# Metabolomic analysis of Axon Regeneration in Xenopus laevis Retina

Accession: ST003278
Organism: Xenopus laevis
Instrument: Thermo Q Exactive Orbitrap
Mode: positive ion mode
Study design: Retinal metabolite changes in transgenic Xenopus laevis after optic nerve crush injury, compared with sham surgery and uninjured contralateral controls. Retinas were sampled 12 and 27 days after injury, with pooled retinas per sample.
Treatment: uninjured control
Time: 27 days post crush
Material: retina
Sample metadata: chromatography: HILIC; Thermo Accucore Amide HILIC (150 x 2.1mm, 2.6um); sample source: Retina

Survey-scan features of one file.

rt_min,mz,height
0.05,104.1071,5.4e6
0.22,284.3301,6.5e7
0.22,332.3298,8.7e6
0.22,304.2987,8.1e6
0.22,256.2989,5.8e6
0.22,279.0923,5.3e6
0.22,105.0424,5.3e6
0.22,298.3093,4.7e6
0.22,167.1537,4.3e6
0.22,352.1811,3.8e6
0.22,146.1171,3.2e6
0.22,88.1124,2.8e6
0.22,113.1073,2.7e6
0.24,104.1070,9.3e6
0.33,284.3302,8.9e7
0.33,332.3300,1.1e7
0.33,304.2988,1.1e7
0.33,256.2990,7.3e6
0.33,105.0424,6.3e6
0.33,352.1813,6.1e6
0.33,298.3094,5.4e6
0.33,279.0924,5.1e6
0.33,167.1538,4.2e6
0.33,83.0608,3.1e6
0.33,344.2267,2.8e6
0.33,353.1441,2.8e6
0.33,300.2007,2.6e6
0.33,360.3612,2.5e6
0.33,388.2527,2.4e6
0.33,532.3826,2.3e6
0.40,284.3298,1.9e8
0.40,104.1069,1.8e8
0.40,332.3295,2.4e7
0.40,304.2984,2.1e7
0.40,256.2986,1.7e7
0.40,88.1123,1.6e7
0.40,83.0606,1.3e7
0.40,298.3090,1.3e7
0.40,167.1536,9.7e6
0.40,146.1169,9.1e6
0.40,113.1072,8.1e6
0.40,279.0920,7.9e6
0.40,352.1807,6.6e6
0.40,282.3142,6.1e6
0.40,87.1000,5.5e6
0.40,360.3606,5.0e6
0.40,263.0877,4.8e6
0.40,300.3246,4.4e6
0.40,353.1436,4.3e6
0.40,324.1496,3.4e6
0.40,318.2907,3.3e6
0.40,305.1556,2.6e6
0.40,95.0605,2.6e6
0.40,217.1037,2.6e6
0.40,273.1659,2.5e6
0.40,233.2002,2.5e6
0.40,75.1002,2.5e6
0.40,277.1127,2.2e6
0.41,102.0914,2.7e6
0.55,104.1070,1.1e7
0.55,74.0969,4.5e6
0.57,284.3301,9.4e7
0.57,74.0969,2.2e7
0.57,332.3299,1.2e7
0.57,105.0424,1.1e7
0.57,304.2987,1.1e7
0.57,102.0915,9.6e6
0.57,256.2989,7.8e6
0.57,298.3093,6.1e6
0.57,83.0608,5.5e6
0.57,279.0923,4.9e6
0.57,88.1124,4.9e6
0.57,352.1811,4.3e6
0.57,167.1538,4.1e6
0.57,146.1171,3.7e6
0.57,79.9901,3.4e6
0.57,113.1073,3.2e6
0.57,105.1104,3.0e6
0.57,282.3145,2.6e6
0.57,360.3611,2.5e6
0.57,263.0880,2.3e6
0.57,353.1440,2.2e6
0.59,74.0968,2.9e6
0.87,104.1078,3.0e6
0.92,284.3301,1.7e8
0.92,74.0969,7.0e7
0.92,102.0915,3.9e7
0.92,88.1124,2.1e7
0.92,332.3298,2.1e7
0.92,304.2987,2.0e7
0.92,256.2989,1.6e7
0.92,105.0424,1.6e7
0.92,105.1104,1.2e7
0.92,298.3093,1.1e7
0.92,146.1171,1.1e7
0.92,83.0608,1.0e7
0.92,113.1073,9.1e6
0.92,167.1538,8.6e6
0.92,87.1001,7.3e6
0.92,282.3145,4.5e6
0.92,263.0879,4.4e6
0.92,360.3610,4.3e6
0.92,79.9901,3.9e6
0.92,300.3249,3.8e6
0.92,353.1440,3.4e6
0.92,95.0606,2.9e6
0.92,305.1559,2.9e6
0.92,69.0453,2.8e6
0.92,318.2910,2.8e6
0.92,261.1299,2.5e6
0.92,233.2004,2.5e6
0.97,104.1070,7.3e7
0.97,86.0967,3.8e7
0.97,279.0923,1.4e7
0.97,352.1811,1.0e7
0.97,324.1499,4.4e6
0.97,217.1039,4.4e6
0.97,337.1450,3.7e6
0.97,273.1662,2.9e6
0.97,344.2266,2.8e6
0.97,300.2006,2.4e6
0.97,388.2525,2.3e6
1.08,104.1071,9.9e6
1.18,74.0969,7.7e6
1.18,88.1125,4.1e6
1.18,146.1172,2.6e6
1.18,105.1105,2.5e6
1.18,113.1074,2.3e6
1.20,74.0969,2.3e6
1.23,104.1071,4.5e6
1.23,86.0967,2.4e6
1.30,104.1070,3.9e6
1.39,284.3301,5.4e7
1.39,74.0969,1.6e7
1.39,102.0915,6.9e6
1.39,332.3298,6.4e6
1.39,304.2987,6.1e6
1.39,256.2989,5.1e6
1.39,279.0923,3.7e6
1.39,88.1124,3.5e6
1.39,298.3093,3.5e6
1.39,146.1171,3.2e6
1.39,113.1073,2.9e6
1.39,167.1538,2.7e6
1.39,352.1810,2.5e6
1.43,104.1071,3.3e6
1.49,104.1071,3.5e6
1.55,284.3301,7.2e7
1.55,74.0969,2.9e7
1.55,332.3299,8.6e6
1.55,304.2987,7.8e6
1.55,256.2989,6.7e6
1.55,279.0923,5.0e6
1.55,105.1104,4.7e6
1.55,105.0424,4.6e6
1.55,298.3093,4.4e6
1.55,83.0607,3.8e6
1.55,352.1811,3.3e6
1.55,87.1001,3.0e6
1.63,284.3298,7.6e7
1.63,104.1070,4.0e7
1.63,74.0968,1.7e7
1.63,332.3295,9.4e6
1.63,304.2984,9.0e6
1.63,102.0914,7.4e6
1.63,256.2987,6.8e6
1.63,105.0423,6.6e6
1.63,279.0920,6.1e6
1.63,352.1808,4.8e6
1.63,298.3090,4.8e6
1.63,146.1170,3.5e6
1.63,88.1123,3.4e6
1.63,83.0607,3.3e6
1.63,113.1072,3.1e6
1.63,167.1536,2.7e6
1.76,104.1071,4.7e6
1.76,86.0968,2.5e6
1.84,285.3333,2.7e6
1.88,284.3300,1.4e8
1.88,104.1070,5.9e7
1.88,74.0969,2.8e7
1.88,332.3298,1.7e7
1.88,304.2986,1.6e7
1.88,256.2989,1.3e7
1.88,279.0923,1.2e7
1.88,102.0914,1.1e7
1.88,105.0423,9.1e6
1.88,298.3093,8.8e6
1.88,352.1810,8.0e6
1.88,113.1073,6.8e6
1.88,167.1537,5.0e6
1.88,88.1124,5.0e6
1.88,324.1499,3.5e6
1.88,360.3610,3.4e6
1.88,263.0879,3.4e6
1.88,353.1439,3.1e6
1.88,300.3249,2.9e6
1.88,282.3145,2.9e6
1.88,217.1039,2.6e6
1.88,233.2004,2.5e6
1.88,125.1071,2.4e6
1.88,318.2910,2.4e6
1.88,344.2266,2.4e6
1.88,337.1450,2.4e6
1.95,74.0969,1.5e7
1.95,279.0924,6.7e6
1.95,352.1812,5.7e6
1.95,324.1500,2.6e6
2.00,105.0424,5.1e6
2.00,102.0915,4.6e6
2.00,146.1172,2.4e6
2.02,284.3302,1.3e8
2.02,332.3300,1.6e7
2.02,304.2989,1.5e7
2.02,256.2990,1.0e7
2.02,279.0925,8.8e6
2.02,352.1813,7.6e6
2.02,298.3095,6.8e6
2.02,83.0608,3.6e6
2.02,360.3612,3.3e6
2.02,324.1501,3.3e6
2.02,113.1073,3.1e6
2.02,344.2268,3.1e6
2.02,318.2912,3.1e6
2.02,300.2008,3.0e6
2.02,532.3828,2.9e6
2.02,576.4088,2.7e6
2.02,353.1442,2.6e6
2.02,388.2528,2.6e6
2.23,284.3301,1.4e8
2.23,74.0969,3.5e7
2.23,332.3299,1.6e7
2.23,304.2987,1.5e7
2.23,105.0424,1.2e7
2.23,102.0914,1.1e7
2.23,279.0923,8.9e6
2.23,83.0607,8.9e6
2.23,352.1811,7.5e6
2.23,88.1124,4.9e6
2.23,324.1499,3.5e6
2.23,360.3611,3.1e6
2.23,79.9901,3.0e6
2.23,353.1440,2.6e6
2.25,104.1071,4.0e7
2.25,256.2989,1.1e7
2.25,298.3093,9.0e6
2.25,146.1171,7.0e6
2.25,113.1073,6.4e6
2.25,167.1538,3.9e6
2.25,282.3145,3.6e6
2.25,263.0879,3.0e6
2.25,300.3250,2.9e6
2.25,318.2910,2.4e6
2.31,74.0969,9.8e6
2.31,285.3334,9.4e6
2.31,104.1071,8.6e6
2.31,279.0924,4.1e6
2.31,352.1812,3.6e6
2.31,298.3094,2.9e6
2.31,113.1073,2.3e6
2.38,284.3301,2.2e8
2.38,104.1071,1.0e8
2.38,74.0969,4.5e7
2.38,332.3299,2.5e7
2.38,304.2987,2.4e7
2.38,102.0915,2.0e7
2.38,256.2989,2.0e7
2.38,105.0424,1.9e7
2.38,279.0923,1.6e7
2.38,298.3093,1.4e7
2.38,146.1171,1.3e7
2.38,83.0607,1.3e7
2.38,113.1073,1.2e7
2.38,352.1811,1.1e7
2.38,88.1124,9.4e6
2.38,167.1538,7.3e6
2.38,263.0880,5.2e6
2.38,282.3146,5.0e6
2.38,324.1500,4.9e6
2.38,360.3611,4.8e6
2.38,300.3250,4.8e6
2.38,79.9901,4.5e6
2.38,217.1040,4.5e6
2.38,318.2910,3.9e6
2.38,337.1451,3.9e6
2.38,353.1440,3.8e6
2.38,125.1071,3.7e6
2.38,233.2004,3.5e6
2.38,273.1662,3.2e6
2.38,87.1001,3.2e6
2.38,261.1300,2.9e6
2.38,305.1559,2.7e6
2.38,344.2266,2.5e6
2.38,300.2006,2.4e6
2.38,132.1016,2.3e6
2.38,388.2526,2.2e6
2.61,86.0968,8.1e6
2.61,102.0914,2.4e6
2.63,104.1071,1.3e8
2.63,105.0424,2.6e7
2.63,83.0608,1.8e7
2.63,88.1124,1.4e7
2.63,79.9901,6.8e6
2.63,87.1001,5.1e6
2.63,95.0606,2.2e6
2.65,284.3301,8.3e8
2.65,74.0969,1.2e8
2.65,104.1071,1.1e8
2.65,304.2987,8.8e7
2.65,332.3299,8.8e7
2.65,256.2989,7.7e7
2.65,279.0924,5.9e7
2.65,298.3094,5.3e7
2.65,352.1811,4.1e7
2.65,167.1538,2.4e7
2.65,300.3250,1.9e7
2.65,360.3611,1.9e7
2.65,324.1500,1.8e7
2.65,318.2911,1.7e7
2.65,282.3146,1.6e7
2.65,263.0880,1.6e7
2.65,125.1071,1.5e7
2.65,217.1040,1.3e7
2.65,233.2005,1.3e7
2.65,344.2266,1.1e7
2.65,353.1441,1.1e7
2.65,337.1451,1.0e7
2.65,273.1662,9.8e6
2.65,305.1559,9.1e6
2.65,300.2006,8.9e6
2.65,228.2679,8.8e6
2.65,346.3091,8.4e6
2.65,261.1300,8.4e6
2.65,139.1226,8.2e6
2.65,388.2526,8.0e6
2.65,132.1016,7.1e6
2.65,141.1382,6.9e6
2.65,118.1226,6.4e6
2.65,277.1131,6.2e6
2.65,432.2788,6.1e6
2.65,328.2318,5.6e6
2.65,576.4086,5.4e6
2.65,532.3825,5.3e6
2.65,349.1820,5.2e6
2.65,130.1588,5.1e6
2.65,118.0862,5.1e6
2.65,196.2054,5.0e6
2.65,240.1797,5.0e6
2.65,318.2781,5.0e6
2.65,620.4347,4.7e6
2.65,326.3769,4.6e6
2.65,182.1898,4.6e6
2.65,488.3564,4.4e6
2.65,566.3435,4.2e6
2.65,155.1440,4.1e6
2.65,331.2078,4.1e6
2.65,144.9817,3.9e6
2.65,203.1748,3.9e6
2.65,111.0917,3.8e6
2.65,270.2782,3.6e6
2.65,102.1279,3.6e6
2.65,116.1069,3.6e6
2.65,476.3049,3.6e6
2.65,69.0453,3.5e6
2.65,312.2885,3.4e6
2.65,313.1974,3.4e6
2.65,313.3200,3.4e6
2.65,132.0029,3.3e6
2.65,208.1173,3.3e6
2.65,308.2420,3.3e6
2.65,212.1486,3.3e6
2.65,285.2891,3.3e6
2.65,610.3695,3.3e6
2.65,368.4238,3.3e6
2.65,153.1382,3.2e6
2.65,393.2080,3.2e6
2.65,146.0184,3.2e6
2.65,195.1221,3.1e6
2.65,314.3041,3.1e6
2.65,342.3354,3.1e6
2.65,147.1205,3.1e6
2.65,242.2834,3.0e6
2.65,296.2937,3.0e6
2.65,215.1247,2.9e6
2.65,195.1486,2.9e6
2.65,371.0909,2.9e6
2.65,127.1228,2.8e6
2.65,664.4609,2.8e6
2.65,81.0451,2.7e6
2.65,372.2579,2.7e6
2.65,296.2421,2.7e6
2.65,365.1559,2.7e6
2.65,522.3174,2.7e6
2.65,366.2909,2.6e6
2.65,348.3248,2.6e6
2.65,321.1299,2.5e6
2.65,708.4868,2.5e6
2.65,553.3117,2.5e6
2.65,654.3956,2.5e6
2.65,698.4216,2.5e6
